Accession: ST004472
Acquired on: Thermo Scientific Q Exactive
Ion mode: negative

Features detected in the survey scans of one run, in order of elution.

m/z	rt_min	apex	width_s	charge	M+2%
145.040	10.27	5.4e4	21	-	-
145.050	10.27	5.4e4	15	-	-
116.972	10.30	2.8e5	110	-	-
370.079	10.30	8.4e4	24	-	-
157.872	10.30	7.9e4	42	-	-
236.971	10.30	6.2e4	8	-	-
355.093	10.30	6.1e4	20	-	-
213.015	10.30	6.0e4	11	-	-
287.092	10.30	4.8e4	8	-	-
124.004	10.30	4.2e4	34	-	-
116.934	10.32	3.7e5	64	-	-
92.928	10.32	3.7e5	15	-	-
146.046	10.32	2.9e5	8	-	-
147.946	10.32	2.4e5	101	-	-
93.046	10.32	1.7e5	11	-	-
265.075	10.32	1.0e5	176	-	-
328.069	10.32	8.5e4	44	-	-
214.833	10.32	7.3e4	20	-	-
157.050	10.32	5.8e4	34	-	-
337.152	10.32	5.3e4	12	-	-
177.092	10.32	4.5e4	18	-	-
171.020	10.32	4.3e4	34	-	-
90.010	10.32	4.2e4	32	-	-
123.858	10.32	4.0e4	65	-	-
171.102	10.34	1.3e5	268	-	-
103.957	10.34	6.1e4	17	-	-
138.860	10.34	5.2e4	21	-	-
180.926	10.34	5.2e4	8	-	-
327.181	10.34	4.2e4	12	-	-
110.036	10.34	4.0e4	47	-	-
192.030	10.34	3.8e4	18	-	-
149.969	10.34	3.7e4	18	-	-
214.083	10.37	7.1e4	18	-	-
354.102	10.37	5.2e4	14	-	-
162.960	10.37	4.5e4	43	-	-
112.999	10.37	4.3e4	36	-	-
138.987	10.37	4.1e4	13	-	-
127.040	10.37	4.0e4	134	-	-
109.041	10.39	2.6e5	52	-	-
131.139	10.39	2.4e5	8	-	-
